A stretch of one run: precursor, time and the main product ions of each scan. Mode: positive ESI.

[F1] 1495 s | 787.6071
787.606 : 100; 669.457 : 2; 699.553 : 1

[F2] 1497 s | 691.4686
691.469 : 100; 307.264 : 2; 309.280 : 2; 688.972 : 1; 308.267 : 1;
637.551 : 1

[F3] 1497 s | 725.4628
691.469 : 100; 691.970 : 79; 692.472 : 34; 692.974 : 14; 655.500 : 4;
693.473 : 3; 723.494 : 2

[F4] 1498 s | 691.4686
691.469 : 100; 309.280 : 2; 307.264 : 1; 688.972 : 1; 310.283 : 1;
308.267 : 1

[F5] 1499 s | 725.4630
691.468 : 100; 691.970 : 83; 692.472 : 39; 692.973 : 13; 693.474 : 3

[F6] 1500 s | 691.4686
691.469 : 100; 309.279 : 2; 307.264 : 2; 688.971 : 1; 637.552 : 1;
310.283 : 1

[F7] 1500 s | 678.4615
678.461 : 100; 70.065 : 4; 115.086 : 3; 676.457 : 3; 397.344 : 2;
379.334 : 2

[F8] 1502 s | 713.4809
713.482 : 100

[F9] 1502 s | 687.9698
687.968 : 100; 309.278 : 9; 307.265 : 7

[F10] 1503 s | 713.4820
713.482 : 100

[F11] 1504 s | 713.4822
713.482 : 100

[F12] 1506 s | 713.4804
713.481 : 100

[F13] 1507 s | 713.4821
713.481 : 100

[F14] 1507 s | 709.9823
709.980 : 100; 309.279 : 22; 651.568 : 19

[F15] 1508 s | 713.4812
713.481 : 100; 710.980 : 1

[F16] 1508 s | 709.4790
709.479 : 100; 651.571 : 10; 707.496 : 6; 309.277 : 5

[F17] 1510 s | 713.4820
713.481 : 100; 710.985 : 1; 307.264 : 1; 309.278 : 1

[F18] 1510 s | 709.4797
709.478 : 100; 309.279 : 8; 307.263 : 6; 651.569 : 4; 707.493 : 4;
255.232 : 3; 129.988 : 2

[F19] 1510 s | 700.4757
700.474 : 100

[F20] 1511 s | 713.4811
713.481 : 100; 710.986 : 2; 309.279 : 1; 307.265 : 1; 711.484 : 1

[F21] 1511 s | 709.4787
709.480 : 100; 309.280 : 8; 651.567 : 6; 652.570 : 5; 129.987 : 4;
307.263 : 3; 255.232 : 3; 707.500 : 3; 110.097 : 2; 70.065 : 2

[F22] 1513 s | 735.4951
735.495 : 100

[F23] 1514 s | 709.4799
709.479 : 100; 651.567 : 20; 707.490 : 8; 652.570 : 7; 309.279 : 7;
116.072 : 7; 70.065 : 6; 96.081 : 6; 129.988 : 5

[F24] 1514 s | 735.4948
735.495 : 100; 309.281 : 2; 307.263 : 2; 308.267 : 1

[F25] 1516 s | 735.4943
735.494 : 100; 309.279 : 3; 307.263 : 2; 310.283 : 1; 308.266 : 1

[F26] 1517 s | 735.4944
735.495 : 100; 309.280 : 4; 307.264 : 3; 310.283 : 1; 308.267 : 1

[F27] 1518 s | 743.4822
743.482 : 100; 713.479 : 3; 309.279 : 3; 687.565 : 3; 265.963 : 2;
90.976 : 2

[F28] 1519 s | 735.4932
735.495 : 100; 309.279 : 4; 307.264 : 3; 310.282 : 1; 308.268 : 1

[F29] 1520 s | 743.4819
743.483 : 100; 265.962 : 4; 226.953 : 3; 713.481 : 2; 309.279 : 2

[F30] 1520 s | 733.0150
731.492 : 100; 309.279 : 51; 307.264 : 36; 310.283 : 11; 308.268 : 8;
95.086 : 5; 69.070 : 5; 81.070 : 4; 730.974 : 4; 67.054 : 3;
109.102 : 3; 730.475 : 3; 287.149 : 2; 83.085 : 2

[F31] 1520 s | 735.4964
735.495 : 100; 309.279 : 4; 307.264 : 4; 732.998 : 1; 310.283 : 1;
308.267 : 1; 733.497 : 1; 81.070 : 1; 95.085 : 1

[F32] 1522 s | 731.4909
731.491 : 100; 309.280 : 13; 307.263 : 8; 729.514 : 6; 255.232 : 4;
310.283 : 3; 81.070 : 2; 308.267 : 2; 673.549 : 1

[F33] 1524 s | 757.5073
757.508 : 100; 307.262 : 2; 309.277 : 2

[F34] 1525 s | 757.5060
757.507 : 100; 309.279 : 3; 307.263 : 2

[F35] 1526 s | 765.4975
765.496 : 100; 236.150 : 12; 735.492 : 8; 731.995 : 5

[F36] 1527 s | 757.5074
757.507 : 100; 309.279 : 3; 307.264 : 2; 308.265 : 1

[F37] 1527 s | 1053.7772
1053.777 : 100; 771.523 : 3

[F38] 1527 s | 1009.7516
1009.750 : 100

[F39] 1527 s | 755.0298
309.280 : 100; 307.263 : 88; 310.282 : 32; 755.030 : 27; 753.503 : 26;
308.267 : 18; 81.070 : 14; 752.488 : 14

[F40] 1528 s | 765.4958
765.495 : 100; 236.149 : 10; 735.493 : 5

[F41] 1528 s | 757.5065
757.507 : 100; 309.279 : 3; 307.263 : 2; 310.281 : 1

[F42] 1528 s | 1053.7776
1053.777 : 100; 771.523 : 4; 843.546 : 1; 772.522 : 1; 129.988 : 1

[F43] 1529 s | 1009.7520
1009.752 : 100; 727.496 : 2; 728.499 : 1

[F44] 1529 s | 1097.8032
1097.805 : 100; 815.548 : 8; 816.550 : 3

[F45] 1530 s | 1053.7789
1053.778 : 100; 771.522 : 3; 772.526 : 1; 843.546 : 1; 857.559 : 1

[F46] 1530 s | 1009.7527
1009.753 : 100; 727.497 : 2; 728.498 : 1; 799.518 : 1

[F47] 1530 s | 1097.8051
1097.803 : 100; 815.544 : 5; 816.551 : 3

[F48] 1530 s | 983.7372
983.735 : 100

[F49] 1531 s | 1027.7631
1027.762 : 100; 1025.726 : 8

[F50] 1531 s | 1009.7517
1009.751 : 100; 727.496 : 2; 728.501 : 1; 799.518 : 1

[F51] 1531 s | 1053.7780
1053.779 : 100; 771.523 : 3; 772.526 : 1; 843.543 : 1; 844.550 : 1

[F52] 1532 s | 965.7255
965.725 : 100; 683.467 : 1

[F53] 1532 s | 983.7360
983.736 : 100; 981.702 : 2

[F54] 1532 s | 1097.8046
1097.805 : 100; 815.548 : 6; 816.554 : 3

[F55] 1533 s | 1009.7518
1009.751 : 100; 727.495 : 2; 799.517 : 1; 728.498 : 1

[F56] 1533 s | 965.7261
965.726 : 100; 683.471 : 1

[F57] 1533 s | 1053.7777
1053.778 : 100; 771.522 : 4; 772.527 : 1; 843.542 : 1; 857.554 : 1;
844.544 : 1; 727.497 : 1

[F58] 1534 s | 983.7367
983.737 : 100; 981.696 : 2

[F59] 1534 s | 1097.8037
1097.805 : 100; 815.547 : 4; 816.550 : 4

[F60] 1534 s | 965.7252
965.725 : 100; 683.468 : 1; 755.488 : 1

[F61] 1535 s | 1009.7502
1009.751 : 100; 727.496 : 2; 728.498 : 1; 799.514 : 1; 800.521 : 1

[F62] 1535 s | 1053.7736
1053.777 : 100; 771.522 : 3; 772.526 : 2; 843.540 : 1

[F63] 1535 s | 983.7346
983.736 : 100; 981.699 : 3

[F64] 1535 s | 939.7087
939.709 : 100

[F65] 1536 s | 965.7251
965.725 : 100; 683.471 : 1; 755.491 : 1

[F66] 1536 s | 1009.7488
1009.752 : 100; 727.497 : 1; 799.516 : 1; 728.500 : 1; 813.531 : 1

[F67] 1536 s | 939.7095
939.709 : 100

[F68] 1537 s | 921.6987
921.699 : 100

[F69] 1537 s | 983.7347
983.736 : 100; 981.700 : 8; 309.280 : 2

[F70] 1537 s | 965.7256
965.725 : 100; 683.471 : 1; 755.491 : 1

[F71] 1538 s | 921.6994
921.698 : 100

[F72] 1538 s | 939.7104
939.710 : 100; 937.673 : 2

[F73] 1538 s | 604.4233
604.423 : 100

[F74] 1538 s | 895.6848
895.685 : 100

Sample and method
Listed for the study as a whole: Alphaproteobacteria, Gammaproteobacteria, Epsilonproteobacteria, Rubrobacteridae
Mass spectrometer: maXis
Sample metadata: material: bacterial cells; method: C18 reversed phase, positive ESI, maXis QToF; extract: acetone extract of biomass
Data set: A metabolomics toolbox to assess and compare the metabolic potential of unexplored recalcitrant bacteria
Tags: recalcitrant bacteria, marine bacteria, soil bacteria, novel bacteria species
